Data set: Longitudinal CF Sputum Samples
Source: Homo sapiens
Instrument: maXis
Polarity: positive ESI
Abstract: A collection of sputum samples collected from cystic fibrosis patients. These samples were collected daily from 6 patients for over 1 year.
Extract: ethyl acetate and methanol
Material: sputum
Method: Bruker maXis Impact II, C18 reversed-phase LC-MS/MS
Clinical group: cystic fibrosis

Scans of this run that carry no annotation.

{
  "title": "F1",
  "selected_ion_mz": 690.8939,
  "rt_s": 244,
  "peak_mz": [120.078,130.066,136.076,159.089,215.134,229.153,302.151,314.169,414.241,427.254,428.246,556.293,557.311,627.352,641.357,683.705,687.394,688.393,688.907,689.104,689.309,689.384],
  "ab": [283,251,294,245,259,375,569,653,239,656,370,506,288,220,317,251,361,255,522,834,999,350]
}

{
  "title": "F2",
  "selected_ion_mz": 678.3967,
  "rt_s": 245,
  "peak_mz": [120.079,130.063,136.075,159.090,191.124,199.179,246.186,279.168,340.182,544.302,652.882,655.694,669.700,669.905,674.904,675.103,675.318,675.383,675.506,675.698,676.110,678.393],
  "ab": [663,223,540,406,213,407,210,190,174,226,250,187,189,307,553,243,342,321,842,219,219,999]
}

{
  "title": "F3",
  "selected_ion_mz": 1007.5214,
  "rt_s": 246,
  "peak_mz": [263.136,323.174,557.279,579.289,585.304,586.307,641.632,656.335,689.882,875.945,876.443,896.438,897.443,898.444,914.517,934.838,987.459,1003.556,1004.453,1004.529,1005.510,1007.528],
  "ab": [384,111,74,94,999,347,66,90,72,109,143,114,72,60,80,59,72,104,61,60,78,814]
}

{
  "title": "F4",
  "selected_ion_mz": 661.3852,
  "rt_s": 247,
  "peak_mz": [86.096,120.083,136.077,159.086,185.091,197.131,201.121,215.136,219.153,229.118,231.112,280.167,298.171,299.173,300.157,318.199,362.207,413.217,415.254,416.253,440.166,557.299],
  "ab": [185,206,219,177,196,188,279,546,180,188,212,266,546,516,203,211,199,211,999,247,180,188]
}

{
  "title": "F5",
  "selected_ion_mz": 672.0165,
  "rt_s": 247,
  "peak_mz": [120.081,136.073,212.143,243.166,263.138,264.142,295.172,323.170,324.175,434.727,448.716,449.223,462.271,497.247,533.304,579.292,585.299,586.303,600.319,600.825,669.499,669.704],
  "ab": [140,78,86,84,999,117,75,428,71,79,100,64,92,74,79,70,99,77,133,73,99,71]
}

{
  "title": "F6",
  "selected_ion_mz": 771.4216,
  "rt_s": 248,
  "peak_mz": [203.097,229.156,230.112,247.129,316.146,340.184,342.200,376.226,387.180,429.231,430.239,431.177,455.252,472.283,500.269,501.269,526.245,544.256,639.296,769.366,769.433,771.420],
  "ab": [112,460,115,102,359,120,139,138,105,376,150,160,102,147,999,185,164,518,121,133,128,943]
}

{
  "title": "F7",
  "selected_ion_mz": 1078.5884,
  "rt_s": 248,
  "peak_mz": [242.149,325.190,344.172,438.231,439.229,453.244,454.244,493.163,625.331,641.360,642.367,643.379,762.418,763.413,788.433,795.439,823.918,843.886,872.891,890.479,961.497,1078.595],
  "ab": [98,157,140,147,138,284,201,98,113,999,367,100,464,285,121,154,104,102,105,247,206,182]
}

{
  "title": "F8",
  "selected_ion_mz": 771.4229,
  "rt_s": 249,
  "peak_mz": [229.149,230.115,316.150,317.165,375.222,376.231,387.182,401.239,429.230,472.285,482.263,500.272,501.266,516.260,521.783,544.264,545.268,712.891,713.384,769.077,769.370,771.422],
  "ab": [126,158,155,98,170,105,97,82,344,115,103,513,117,104,121,124,128,76,151,78,196,999]
}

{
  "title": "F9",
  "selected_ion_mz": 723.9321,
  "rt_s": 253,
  "peak_mz": [132.103,229.154,230.155,263.137,316.148,317.149,318.177,401.239,425.776,429.232,430.234,445.206,509.818,510.316,584.240,602.261,703.400,713.394,720.386,721.391,722.398,723.931],
  "ab": [113,642,124,152,999,101,105,270,152,716,142,103,380,354,118,124,102,107,101,169,107,668]
}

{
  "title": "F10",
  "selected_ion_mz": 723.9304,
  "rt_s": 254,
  "peak_mz": [169.099,199.180,229.115,229.154,230.153,231.169,251.103,263.139,316.148,317.158,401.240,425.765,426.268,429.233,430.232,509.816,510.312,510.813,622.384,691.418,721.412,723.928],
  "ab": [102,89,125,652,116,91,91,355,999,130,182,219,92,629,126,335,147,93,88,82,118,496]
}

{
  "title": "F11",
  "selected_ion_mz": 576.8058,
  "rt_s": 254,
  "peak_mz": [120.079,159.094,201.120,213.157,217.132,219.147,220.151,229.118,233.130,245.126,247.143,300.157,316.175,334.139,362.206,363.210,385.251,447.220,476.215,564.301,573.264,576.804],
  "ab": [248,135,177,122,274,652,265,214,122,172,398,394,118,157,999,175,157,127,238,231,127,210]
}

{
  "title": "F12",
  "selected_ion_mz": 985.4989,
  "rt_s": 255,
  "peak_mz": [286.154,415.193,416.203,429.217,440.233,458.223,459.225,460.232,500.287,528.281,529.278,571.305,700.349,832.739,843.369,854.402,921.994,985.497],
  "ab": [56,126,76,43,31,999,128,38,41,109,35,118,31,32,31,31,37,607]
}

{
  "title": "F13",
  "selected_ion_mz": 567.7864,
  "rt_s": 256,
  "peak_mz": [132.101,136.074,146.116,159.090,160.096,215.102,223.106,227.171,245.187,251.100,263.135,287.135,301.119,335.136,336.139,340.259,352.167,353.168,380.142,398.165,401.176,493.222],
  "ab": [215,169,290,999,146,319,332,175,232,498,279,167,129,582,181,145,513,209,421,194,250,145]
}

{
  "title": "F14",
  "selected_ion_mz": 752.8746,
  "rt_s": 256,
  "peak_mz": [120.081,136.073,214.119,229.154,230.157,263.139,415.220,482.301,483.297,487.255,564.817,624.826,638.796,639.306,674.881,749.045,749.124,749.386,749.715,750.816,751.069,752.874],
  "ab": [66,44,47,999,112,54,49,107,42,42,42,48,67,45,52,65,45,54,108,46,70,159]
}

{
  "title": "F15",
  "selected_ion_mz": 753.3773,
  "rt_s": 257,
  "peak_mz": [229.153,230.157,263.146,385.217,398.244,403.164,415.221,425.249,435.187,482.289,490.246,543.244,562.251,624.790,648.724,749.439,750.252,750.353,750.431,751.347,751.401,753.385],
  "ab": [999,173,73,84,71,83,73,89,85,189,69,89,76,87,87,83,98,97,74,104,102,198]
}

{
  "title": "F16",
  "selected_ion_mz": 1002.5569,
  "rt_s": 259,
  "peak_mz": [263.145,408.218,486.268,517.297,630.383,668.331,669.327,670.328,687.338,732.710,782.422,783.410,800.426,801.432,817.461,875.692,895.494,913.522,914.515,915.500,986.575,1002.562],
  "ab": [101,104,136,106,108,99,160,119,235,99,638,268,109,123,151,98,180,172,201,117,100,999]
}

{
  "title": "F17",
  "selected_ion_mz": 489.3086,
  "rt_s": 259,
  "peak_mz": [84.086,86.097,120.079,124.110,136.074,144.083,159.094,166.090,169.132,170.056,183.141,188.073,199.188,200.142,205.096,217.138,229.154,230.162,231.108,245.131,245.186,288.132],
  "ab": [161,133,999,188,134,150,138,146,599,154,241,182,131,135,138,607,312,127,254,166,190,134]
}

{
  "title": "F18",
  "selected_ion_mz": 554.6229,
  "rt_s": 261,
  "peak_mz": [88.041,120.079,121.084,129.102,143.041,165.100,184.069,185.055,202.081,229.154,230.077,260.142,276.135,279.169,298.144,304.126,343.156,364.170,389.214,517.303,522.303,546.304],
  "ab": [270,374,282,340,212,355,270,207,412,926,999,205,799,231,301,205,411,211,485,258,314,252]
}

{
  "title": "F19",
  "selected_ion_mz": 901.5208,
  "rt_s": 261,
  "peak_mz": [268.167,302.128,314.173,326.170,374.230,415.214,416.225,427.255,483.291,487.313,500.308,510.293,528.298,529.313,641.383,642.406,643.389,657.357,688.390,770.427,771.432,901.519],
  "ab": [89,57,99,62,76,316,87,91,99,96,78,133,692,57,407,98,65,163,57,432,139,999]
}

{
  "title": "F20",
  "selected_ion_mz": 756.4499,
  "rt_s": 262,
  "peak_mz": [155.089,169.132,197.128,229.115,229.153,243.137,280.168,298.174,310.211,369.244,379.234,397.245,398.245,417.890,425.240,426.239,427.254,492.321,510.331,556.332,557.344,756.439],
  "ab": [100,345,418,85,184,80,78,252,300,149,120,380,92,93,407,131,100,122,245,999,237,120]
}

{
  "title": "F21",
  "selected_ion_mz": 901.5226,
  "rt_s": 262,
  "peak_mz": [229.156,356.222,415.215,483.284,500.303,510.293,512.296,528.304,529.306,609.347,612.305,623.375,641.378,642.384,657.348,711.309,770.421,771.422,826.104,826.402,867.198,901.517],
  "ab": [154,104,379,142,156,119,162,530,375,147,100,119,335,187,121,111,370,153,100,107,98,999]
}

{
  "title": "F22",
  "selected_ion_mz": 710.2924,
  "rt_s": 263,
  "peak_mz": [158.044,171.111,185.164,187.142,199.107,201.120,214.115,245.190,259.069,259.105,318.176,363.003,366.702,411.129,449.203,510.240,529.273,541.341,597.211,598.208,708.284,710.291],
  "ab": [55,52,62,68,71,55,53,52,51,70,73,51,69,87,61,61,55,55,338,81,53,999]
}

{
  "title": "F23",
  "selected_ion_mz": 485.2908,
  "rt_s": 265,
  "peak_mz": [86.095,120.078,141.100,166.090,169.096,169.133,186.120,197.125,199.180,201.121,227.181,229.153,230.160,231.110,232.130,262.119,294.182,316.162,317.169,365.217,379.201,430.202],
  "ab": [178,90,61,63,79,69,62,89,321,86,65,999,69,107,82,59,73,125,56,230,53,59]
}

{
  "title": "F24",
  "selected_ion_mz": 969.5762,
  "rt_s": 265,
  "peak_mz": [118.086,213.086,227.176,324.230,501.172,511.245,531.273,547.288,548.294,613.294,632.975,645.383,743.407,744.414,790.418,854.487,874.220,944.434,966.496,966.556,967.503,969.574],
  "ab": [93,102,109,94,89,97,94,844,135,104,107,95,638,305,99,89,99,137,754,211,506,999]
}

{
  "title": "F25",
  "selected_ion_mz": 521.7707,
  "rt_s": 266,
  "peak_mz": [104.049,120.079,121.084,136.074,166.084,213.086,215.126,217.138,229.156,243.170,245.128,249.120,253.157,258.138,263.137,267.132,297.129,355.156,389.269,417.258,418.259,512.766],
  "ab": [83,999,96,90,71,84,89,79,97,72,116,172,70,62,261,196,82,142,75,173,63,159]
}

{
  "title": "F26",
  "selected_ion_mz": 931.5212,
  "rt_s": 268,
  "peak_mz": [159.092,297.152,373.186,374.200,446.261,486.265,543.289,559.342,596.311,600.306,601.322,669.333,670.334,687.340,745.422,762.335,764.406,782.419,783.435,800.420,928.960,931.531],
  "ab": [190,129,685,264,180,396,133,356,136,281,145,254,156,337,176,196,135,408,129,302,137,999]
}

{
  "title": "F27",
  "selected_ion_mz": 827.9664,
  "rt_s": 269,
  "peak_mz": [231.165,298.163,316.148,387.185,413.245,429.233,500.273,501.275,614.322,647.460,712.887,713.382,714.875,762.425,762.941,763.420,763.949,780.716,783.442,823.799,825.714,827.968],
  "ab": [142,151,145,135,114,473,729,151,129,121,240,114,136,286,267,138,119,123,137,128,118,999]
}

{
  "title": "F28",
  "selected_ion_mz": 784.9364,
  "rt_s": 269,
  "peak_mz": [214.114,279.170,285.197,313.187,426.262,440.211,525.246,589.304,599.975,632.343,646.354,646.849,654.184,678.375,702.390,702.887,703.377,739.926,741.361,767.384,781.781,784.931],
  "ab": [413,580,159,473,169,137,163,224,129,164,372,149,132,356,241,292,254,134,129,163,134,999]
}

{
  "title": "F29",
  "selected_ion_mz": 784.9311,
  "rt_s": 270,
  "peak_mz": [186.122,214.115,229.151,235.107,263.138,268.169,279.168,313.189,314.185,440.215,554.316,556.325,589.306,632.345,646.350,651.317,679.369,688.936,702.390,703.407,783.424,784.932],
  "ab": [183,124,102,99,112,138,373,339,111,106,229,86,205,106,150,98,89,92,180,121,193,999]
}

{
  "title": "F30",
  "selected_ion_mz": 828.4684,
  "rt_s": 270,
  "peak_mz": [265.152,316.148,356.213,387.192,429.238,430.234,475.263,488.306,500.274,552.337,615.350,678.300,710.787,712.894,748.354,753.406,762.421,762.928,763.424,818.956,825.131,828.469],
  "ab": [108,119,192,135,243,102,131,170,345,206,136,104,117,162,105,157,210,272,136,108,112,999]
}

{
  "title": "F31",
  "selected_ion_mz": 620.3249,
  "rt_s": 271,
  "peak_mz": [120.078,136.071,159.093,201.129,207.113,208.111,229.161,235.107,288.198,303.165,329.137,330.165,341.213,342.199,392.363,417.246,433.930,476.256,555.275,560.283,564.316,606.276],
  "ab": [206,232,188,230,678,200,191,999,187,168,253,265,167,255,164,162,177,227,285,186,496,182]
}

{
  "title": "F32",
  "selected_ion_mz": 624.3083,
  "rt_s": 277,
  "peak_mz": [185.164,204.120,229.126,229.165,247.109,248.111,302.154,328.187,362.169,398.213,443.165,460.235,502.688,504.680,508.301,558.828,562.307,609.153,617.344,618.310,620.966,622.028],
  "ab": [98,59,64,62,999,175,65,127,67,69,61,59,60,63,65,65,59,72,88,64,70,815]
}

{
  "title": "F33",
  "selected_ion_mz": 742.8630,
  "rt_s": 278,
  "peak_mz": [104.056,201.070,229.063,246.088,315.110,333.128,349.148,417.246,435.172,462.180,463.193,480.198,555.366,564.306,579.242,580.266,620.317,677.381,694.302,734.357,735.369,742.861],
  "ab": [60,102,63,259,77,184,114,138,102,153,65,67,82,134,97,80,67,67,65,162,94,999]
}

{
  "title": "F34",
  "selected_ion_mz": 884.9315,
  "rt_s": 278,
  "peak_mz": [86.100,187.071,218.124,229.152,243.180,364.146,448.220,479.183,530.299,601.172,643.251,732.866,742.890,756.346,796.886,803.377,813.420,832.402,843.164,875.957,878.900,884.926],
  "ab": [82,176,84,164,96,103,90,84,129,126,234,97,84,267,131,106,119,346,106,84,86,999]
}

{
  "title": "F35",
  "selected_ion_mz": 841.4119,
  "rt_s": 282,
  "peak_mz": [202.083,229.154,276.118,277.122,321.146,331.141,347.153,349.151,448.211,539.281,562.259,668.844,704.358,704.856,740.873,741.385,745.400,796.882,797.401,832.917,838.929,841.413],
  "ab": [87,60,162,72,60,62,104,213,106,132,66,65,153,62,57,66,78,73,156,71,60,999]
}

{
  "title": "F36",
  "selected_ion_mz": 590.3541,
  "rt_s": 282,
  "peak_mz": [184.108,200.139,201.122,212.101,228.130,229.119,229.150,231.166,233.177,280.164,313.225,325.191,341.216,342.202,343.206,413.274,425.253,440.286,441.268,442.265,518.233,555.355],
  "ab": [117,151,589,361,128,999,146,112,117,205,150,338,326,809,317,128,110,138,127,482,124,125]
}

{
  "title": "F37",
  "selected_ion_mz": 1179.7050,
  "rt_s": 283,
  "peak_mz": [281.164,440.278,442.265,652.366,708.454,720.413,737.658,738.427,739.444,740.434,797.694,938.739,984.130,990.466,998.345,1007.506,1023.783,1097.328,1128.604,1169.950,1177.698,1179.710],
  "ab": [87,117,457,75,107,89,105,105,262,151,99,91,92,104,98,154,73,73,95,103,82,999]
}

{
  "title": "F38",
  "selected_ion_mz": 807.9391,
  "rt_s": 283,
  "peak_mz": [148.131,187.064,229.153,230.155,288.200,299.166,426.235,473.299,484.282,593.786,631.318,644.330,693.147,693.850,694.376,694.863,696.685,760.001,792.385,804.104,806.410,807.933],
  "ab": [87,94,999,133,84,88,102,102,88,90,148,112,86,112,191,92,111,84,99,91,102,119]
}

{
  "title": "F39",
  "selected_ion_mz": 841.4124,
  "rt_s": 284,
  "peak_mz": [135.006,159.077,201.087,202.084,243.169,276.120,347.159,349.147,431.191,432.210,448.221,509.248,616.323,629.994,668.838,718.804,757.054,788.371,796.890,832.904,839.308,841.409],
  "ab": [87,82,91,219,90,337,143,289,93,81,239,93,79,84,96,108,84,79,297,178,90,999]
}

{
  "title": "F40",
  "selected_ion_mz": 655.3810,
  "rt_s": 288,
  "peak_mz": [150.056,185.093,212.101,229.155,246.090,325.185,326.244,345.156,359.175,360.171,424.255,440.286,442.266,444.265,458.246,472.255,473.252,526.313,571.333,572.331,573.325,622.353],
  "ab": [219,178,379,755,635,321,200,250,999,269,207,195,869,270,255,502,318,404,585,225,170,202]
}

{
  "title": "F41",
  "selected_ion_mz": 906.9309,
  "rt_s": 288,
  "peak_mz": [187.110,425.277,551.295,627.534,670.401,680.836,682.353,751.644,769.389,769.867,775.878,805.865,809.977,818.112,845.474,862.411,892.429,897.929,898.405,903.387,904.356,906.934],
  "ab": [49,89,47,51,52,49,61,65,66,86,49,54,54,52,48,77,61,85,71,48,54,999]
}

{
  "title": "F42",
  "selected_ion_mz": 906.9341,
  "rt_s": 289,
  "peak_mz": [136.073,229.154,276.123,347.158,367.231,476.284,579.261,618.347,684.817,739.440,767.031,769.391,772.412,780.497,809.544,853.893,871.623,892.475,898.433,904.185,904.471,906.926],
  "ab": [113,118,125,124,75,86,143,78,78,84,94,86,83,87,94,158,87,95,110,84,91,999]
}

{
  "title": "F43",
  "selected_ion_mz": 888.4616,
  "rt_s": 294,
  "peak_mz": [181.117,229.154,230.159,231.161,284.123,302.154,399.208,454.284,456.228,530.299,531.315,627.525,653.807,672.329,711.016,719.429,722.284,734.371,758.360,759.874,813.420,837.921],
  "ab": [81,999,318,103,94,81,81,67,67,241,65,70,77,70,68,80,67,71,77,65,290,70]
}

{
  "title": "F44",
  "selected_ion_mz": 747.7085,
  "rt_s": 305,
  "peak_mz": [132.108,201.068,201.121,202.086,229.061,246.090,248.092,333.119,435.166,480.189,503.084,518.229,579.254,580.265,659.669,694.194,703.369,722.179,734.361,741.375,742.380,747.705],
  "ab": [118,216,133,146,259,521,129,313,187,142,118,118,187,224,134,122,131,124,127,196,164,999]
}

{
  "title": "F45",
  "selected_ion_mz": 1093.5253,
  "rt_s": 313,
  "peak_mz": [230.078,295.109,377.248,492.206,504.238,543.114,559.278,578.795,791.588,834.348,842.376,897.994,910.568,911.161,914.914,956.822,965.817,977.704,990.870,1043.865,1051.561,1093.522],
  "ab": [47,41,51,45,45,61,57,49,41,41,59,42,46,46,55,41,54,57,43,61,47,999]
}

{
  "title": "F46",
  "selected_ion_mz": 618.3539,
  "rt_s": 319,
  "peak_mz": [144.085,166.086,249.167,250.175,267.223,371.006,390.684,416.498,430.898,442.890,472.237,478.039,482.431,483.243,486.774,488.875,495.786,514.247,581.316,594.959,600.861,615.631],
  "ab": [999,516,672,745,835,819,761,581,917,581,647,524,540,565,647,557,729,606,606,712,631,991]
}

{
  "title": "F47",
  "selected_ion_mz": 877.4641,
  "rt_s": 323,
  "peak_mz": [173.130,201.125,216.103,295.165,382.193,495.278,515.222,594.359,670.870,678.302,686.872,721.880,722.381,730.387,730.898,731.401,777.365,777.919,778.420,786.924,793.440,877.460],
  "ab": [207,199,354,540,217,510,259,243,225,219,210,329,234,222,207,200,242,367,999,232,314,230]
}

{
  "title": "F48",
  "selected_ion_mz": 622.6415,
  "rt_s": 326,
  "peak_mz": [86.100,158.090,171.071,188.102,216.102,269.124,343.230,360.308,471.239,541.072,550.611,552.280,559.622,559.955,607.817,615.633,615.962,616.281,616.635,617.315,617.622,617.976],
  "ab": [200,219,385,999,321,242,242,217,217,172,391,208,181,187,193,597,240,264,514,225,202,212]
}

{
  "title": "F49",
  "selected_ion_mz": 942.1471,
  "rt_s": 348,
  "peak_mz": [132.988,136.072,185.167,201.125,217.158,243.129,253.117,622.996,653.641,699.655,718.065,743.578,761.444,814.418,845.805,855.031,880.580,889.576,912.437,912.530,935.840,937.991],
  "ab": [339,416,412,390,368,295,999,288,357,314,292,365,394,339,277,277,332,438,390,317,394,365]
}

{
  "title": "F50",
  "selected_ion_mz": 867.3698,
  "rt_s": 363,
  "peak_mz": [107.089,187.136,193.084,211.095,212.137,267.276,343.217,437.188,453.163,454.172,455.165,603.536,603.589,604.539,641.841,682.021,689.014,724.105,770.388,778.244,786.739,804.365],
  "ab": [49,49,50,52,52,46,53,106,999,376,104,91,52,65,49,55,54,47,49,62,48,52]
}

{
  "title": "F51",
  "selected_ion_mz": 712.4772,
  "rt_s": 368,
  "peak_mz": [191.087,262.248,263.254,280.264,281.264,295.157,298.276,299.266,342.125,437.192,438.193,444.095,447.765,453.160,525.268,545.258,547.272,604.959,606.965,649.752],
  "ab": [31,49,39,999,138,31,148,35,45,167,101,33,30,49,49,44,40,37,35,43]
}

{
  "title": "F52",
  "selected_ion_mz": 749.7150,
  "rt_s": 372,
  "peak_mz": [136.076,165.051,184.072,249.158,250.157,277.159,278.159,348.188,437.192,437.212,499.254,512.254,518.291,577.518,595.825,605.555,606.553,692.903,742.856,744.059,747.415,749.710],
  "ab": [899,103,132,999,138,347,181,495,204,182,106,114,296,444,101,449,292,116,121,168,100,457]
}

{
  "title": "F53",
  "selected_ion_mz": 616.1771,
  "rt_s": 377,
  "peak_mz": [81.067,120.083,145.100,178.119,197.100,239.162,240.172,249.150,262.921,286.145,318.715,337.272,343.240,355.276,464.204,498.317,505.784,522.719,557.157,558.171,614.183,616.173],
  "ab": [75,87,63,67,65,75,67,62,74,62,80,157,69,95,80,83,76,82,382,91,116,999]
}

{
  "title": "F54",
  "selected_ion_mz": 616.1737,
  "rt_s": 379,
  "peak_mz": [110.066,159.089,161.131,167.043,204.060,254.105,337.278,339.192,343.108,385.215,411.267,414.001,425.063,447.164,541.955,544.072,549.187,555.171,557.169,558.163,614.174,616.177],
  "ab": [56,47,56,63,41,59,48,42,41,54,85,73,42,41,42,39,39,39,123,140,62,999]
}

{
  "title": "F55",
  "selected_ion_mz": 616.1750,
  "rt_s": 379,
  "peak_mz": [86.095,136.075,150.072,169.129,197.102,207.123,228.884,245.126,283.290,284.165,306.939,311.128,323.149,440.358,465.193,528.270,546.184,557.160,558.163,559.159,603.147,616.173],
  "ab": [65,52,91,58,60,52,51,64,55,52,54,49,53,63,54,56,55,306,95,88,49,999]
}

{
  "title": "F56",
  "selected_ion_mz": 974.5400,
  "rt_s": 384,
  "peak_mz": [105.069,159.093,195.099,230.113,234.109,303.138,313.118,319.047,334.161,337.268,387.191,478.230,478.299,494.331,496.330,500.272,501.278,606.341,716.348,754.883,953.812,968.551],
  "ab": [62,100,53,57,217,57,77,57,61,155,74,75,77,108,121,999,72,57,54,68,56,52]
}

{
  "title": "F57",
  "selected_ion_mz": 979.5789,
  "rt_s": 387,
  "peak_mz": [159.098,184.070,185.073,269.224,337.271,338.276,361.273,362.277,478.288,479.296,480.313,482.321,483.318,500.270,502.295,502.363,503.293,503.334,504.300,542.321,566.321,922.030],
  "ab": [42,60,53,50,661,232,999,375,276,59,83,87,50,47,504,55,133,37,127,85,72,40]
}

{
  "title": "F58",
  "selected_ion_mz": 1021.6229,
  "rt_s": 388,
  "peak_mz": [164.015,184.073,185.073,311.253,348.072,361.273,411.272,502.312,520.341,521.342,522.357,524.270,525.291,542.322,544.339,545.340,546.275,546.339,547.239,566.315,721.382,1018.566],
  "ab": [81,624,91,84,77,201,65,140,999,371,117,225,78,210,308,120,69,65,65,197,80,72]
}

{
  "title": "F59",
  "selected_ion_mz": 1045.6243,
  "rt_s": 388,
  "peak_mz": [129.099,184.073,207.997,343.187,361.282,457.286,521.346,524.280,526.359,542.320,543.324,544.342,545.341,546.253,546.342,566.326,567.317,620.097,679.826,817.301,848.292,882.418],
  "ab": [72,568,54,54,73,55,58,89,63,233,183,999,248,191,55,90,77,53,56,54,65,52]
}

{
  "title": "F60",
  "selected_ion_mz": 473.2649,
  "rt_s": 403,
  "peak_mz": [145.994,290.936,313.274,353.266,415.222,433.232,434.240,449.210,467.206],
  "ab": [34,39,181,38,110,999,65,45,41]
}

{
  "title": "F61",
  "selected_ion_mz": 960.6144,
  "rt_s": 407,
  "peak_mz": [339.289,340.292,480.307,481.313],
  "ab": [999,231,358,92]
}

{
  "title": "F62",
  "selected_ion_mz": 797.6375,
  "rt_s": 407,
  "peak_mz": [104.105,116.072,131.067,184.073,184.102,186.078,339.289,340.296,343.273,377.213,464.295,485.254,485.279,496.339,497.342,498.344,516.218,518.323,519.329,544.344,545.353,655.569],
  "ab": [135,43,44,596,54,45,131,58,47,45,52,49,58,999,243,56,64,122,67,52,51,45]
}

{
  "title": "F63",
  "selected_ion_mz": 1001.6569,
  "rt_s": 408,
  "peak_mz": [184.072,339.289,340.289,480.306,518.316,522.353,523.357,524.360],
  "ab": [439,187,40,100,33,999,249,35]
}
